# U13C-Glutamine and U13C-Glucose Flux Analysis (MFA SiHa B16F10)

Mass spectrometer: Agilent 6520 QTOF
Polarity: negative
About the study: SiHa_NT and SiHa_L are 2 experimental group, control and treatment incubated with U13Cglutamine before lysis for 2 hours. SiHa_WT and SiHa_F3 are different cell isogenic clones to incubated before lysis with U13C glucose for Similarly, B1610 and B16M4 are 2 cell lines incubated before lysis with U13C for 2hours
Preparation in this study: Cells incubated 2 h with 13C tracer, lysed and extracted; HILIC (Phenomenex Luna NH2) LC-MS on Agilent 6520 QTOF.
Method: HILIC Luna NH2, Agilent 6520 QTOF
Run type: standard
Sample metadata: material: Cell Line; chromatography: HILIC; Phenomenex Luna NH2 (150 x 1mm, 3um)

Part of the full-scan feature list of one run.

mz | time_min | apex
485.184 | 30.39 | 1.5e3
325.188 | 30.39 | 1.5e3
407.285 | 30.41 | 2.2e3
295.159 | 30.41 | 2.1e3
431.189 | 30.41 | 1.3e3
155.947 | 30.41 | 1.2e3
472.293 | 30.42 | 1.6e3
475.200 | 30.42 | 1.1e3
285.046 | 30.44 | 1.5e3
268.089 | 30.44 | 1.2e3
396.871 | 30.46 | 2.2e3
485.259 | 30.46 | 1.7e3
346.020 | 30.46 | 1.5e3
337.901 | 30.46 | 1.4e3
563.162 | 30.46 | 1.2e3
325.191 | 30.47 | 1.6e3
481.291 | 30.47 | 1.5e3
301.236 | 30.49 | 2.0e3
371.041 | 30.49 | 1.1e3
509.342 | 30.51 | 1.9e3
958.979 | 30.51 | 1.7e3
472.300 | 30.54 | 1.4e3
257.214 | 30.54 | 1.3e3
483.292 | 30.54 | 1.3e3
408.992 | 30.54 | 1.3e3
430.298 | 30.56 | 1.9e3
485.246 | 30.56 | 1.8e3
309.198 | 30.56 | 1.6e3
256.870 | 30.56 | 1.1e3
266.152 | 30.57 | 2.8e3
509.347 | 30.57 | 2.4e3
496.336 | 30.59 | 2.6e3
503.199 | 30.59 | 2.3e3
441.163 | 30.59 | 2.0e3
517.204 | 30.61 | 1.6e3
525.306 | 30.61 | 1.1e3
630.743 | 30.62 | 1.5e3
389.982 | 30.62 | 1.5e3
1016.002 | 30.62 | 1.3e3
349.026 | 30.62 | 1.2e3
498.307 | 30.62 | 1.2e3
431.303 | 30.62 | 1.1e3
271.086 | 30.64 | 2.3e3
289.057 | 30.64 | 1.1e3
628.748 | 30.66 | 2.4e3
517.198 | 30.66 | 1.7e3
374.864 | 30.66 | 1.1e3
497.314 | 30.67 | 3.1e3
459.227 | 30.69 | 2.5e3
269.214 | 30.69 | 2.5e3
293.182 | 30.69 | 1.8e3
242.105 | 30.69 | 1.2e3
330.237 | 30.71 | 3.1e3
363.828 | 30.71 | 2.0e3
330.016 | 30.71 | 1.4e3
373.051 | 30.71 | 1.2e3
335.909 | 30.72 | 1.1e3
467.301 | 30.74 | 1.9e3
176.046 | 30.76 | 1.7e3
392.966 | 30.76 | 1.6e3
499.293 | 30.76 | 1.5e3
479.268 | 30.76 | 1.3e3
171.102 | 30.76 | 1.2e3
355.857 | 30.77 | 1.7e3
285.207 | 30.77 | 1.4e3
271.087 | 30.79 | 2.2e3
958.977 | 30.79 | 2.0e3
346.014 | 30.81 | 1.7e3
525.293 | 30.81 | 1.2e3
467.289 | 30.82 | 1.6e3
514.326 | 30.82 | 1.2e3
373.868 | 30.84 | 2.0e3
572.247 | 30.84 | 1.1e3
585.341 | 30.86 | 1.5e3
441.803 | 30.86 | 1.3e3
485.180 | 30.86 | 1.1e3
525.302 | 30.91 | 1.3e3
451.935 | 30.91 | 1.2e3
461.193 | 30.92 | 2.1e3
267.146 | 30.92 | 1.3e3
415.824 | 30.92 | 1.2e3
547.216 | 30.94 | 1.3e3
335.904 | 30.94 | 1.2e3
337.899 | 30.94 | 1.2e3
481.293 | 30.96 | 1.3e3
271.887 | 30.97 | 1.5e3
369.302 | 30.97 | 1.2e3
288.226 | 30.97 | 1.1e3
554.225 | 30.99 | 1.2e3
806.993 | 31.01 | 2.0e3
449.293 | 31.01 | 1.2e3
430.206 | 31.01 | 1.2e3
295.161 | 31.02 | 1.7e3
499.297 | 31.02 | 1.7e3
485.256 | 31.04 | 2.2e3
325.187 | 31.06 | 1.6e3
709.190 | 31.06 | 1.5e3
346.019 | 31.06 | 1.3e3
631.207 | 31.07 | 1.4e3
572.248 | 31.07 | 1.3e3
496.328 | 31.07 | 1.2e3
588.265 | 31.07 | 1.2e3
285.046 | 31.09 | 1.5e3
498.306 | 31.09 | 1.2e3
155.947 | 31.09 | 1.2e3
1040.043 | 31.11 | 2.3e3
313.234 | 31.11 | 2.1e3
314.987 | 31.11 | 1.5e3
405.984 | 31.11 | 1.3e3
472.300 | 31.12 | 1.6e3
443.181 | 31.12 | 1.5e3
511.279 | 31.12 | 1.3e3
493.803 | 31.12 | 1.1e3
293.180 | 31.14 | 2.3e3
284.268 | 31.14 | 1.5e3
338.895 | 31.14 | 1.1e3
482.965 | 31.14 | 1.1e3
632.207 | 31.17 | 1.4e3
227.200 | 31.17 | 1.1e3
430.199 | 31.19 | 1.3e3
495.333 | 31.21 | 2.7e3
312.000 | 31.21 | 1.3e3
242.103 | 31.21 | 1.2e3
606.191 | 31.21 | 1.1e3
511.289 | 31.22 | 1.4e3
514.331 | 31.22 | 1.2e3
509.338 | 31.22 | 1.2e3
451.936 | 31.22 | 1.1e3
295.891 | 31.24 | 2.2e3
247.042 | 31.24 | 1.5e3
630.750 | 31.24 | 1.2e3
313.239 | 31.26 | 2.1e3
327.217 | 31.26 | 1.6e3
311.218 | 31.27 | 2.3e3
498.311 | 31.27 | 1.4e3
866.013 | 31.29 | 2.1e3
479.271 | 31.29 | 1.2e3
495.333 | 31.31 | 2.8e3
525.305 | 31.31 | 1.3e3
309.199 | 31.32 | 1.4e3
332.001 | 31.32 | 1.3e3
998.020 | 31.32 | 1.2e3
479.280 | 31.32 | 1.2e3
547.224 | 31.34 | 1.4e3
171.102 | 31.36 | 1.3e3
743.143 | 31.36 | 1.2e3
572.249 | 31.36 | 1.2e3
267.147 | 31.39 | 1.5e3
855.983 | 31.39 | 1.2e3
257.072 | 31.41 | 3.0e3
377.273 | 31.41 | 2.3e3
441.803 | 31.41 | 1.5e3
345.086 | 31.41 | 1.4e3
271.889 | 31.41 | 1.3e3
497.309 | 31.42 | 3.1e3
346.016 | 31.42 | 1.7e3
481.289 | 31.42 | 1.3e3
487.279 | 31.42 | 1.3e3
479.274 | 31.42 | 1.1e3
480.278 | 31.42 | 1.1e3
267.197 | 31.44 | 2.7e3
269.217 | 31.44 | 1.8e3
451.935 | 31.46 | 1.3e3
534.812 | 31.46 | 1.3e3
514.322 | 31.46 | 1.2e3
334.939 | 31.47 | 1.4e3
311.220 | 31.49 | 2.4e3
325.022 | 31.51 | 1.4e3
422.992 | 31.52 | 2.4e3
585.340 | 31.52 | 1.6e3
481.298 | 31.52 | 1.4e3
330.238 | 31.52 | 1.4e3
482.960 | 31.52 | 1.4e3
509.326 | 31.52 | 1.1e3
372.949 | 31.54 | 2.9e3
474.844 | 31.54 | 1.9e3
503.196 | 31.54 | 1.4e3
276.880 | 31.56 | 2.0e3
275.879 | 31.56 | 1.9e3
299.203 | 31.56 | 1.2e3
443.178 | 31.56 | 1.1e3
271.086 | 31.57 | 2.6e3
546.230 | 31.57 | 2.0e3
572.245 | 31.57 | 1.5e3
503.203 | 31.57 | 1.2e3
454.267 | 31.57 | 1.2e3
498.305 | 31.57 | 1.2e3
649.220 | 31.59 | 1.7e3
267.150 | 31.59 | 1.4e3
330.014 | 31.59 | 1.2e3
297.153 | 31.62 | 1.4e3
325.186 | 31.64 | 1.5e3
583.328 | 31.64 | 1.2e3
415.824 | 31.64 | 1.1e3
709.191 | 31.67 | 1.3e3
605.208 | 31.67 | 1.2e3
295.889 | 31.69 | 1.9e3
624.213 | 31.69 | 1.2e3
309.200 | 31.72 | 1.1e3
441.161 | 31.76 | 1.2e3
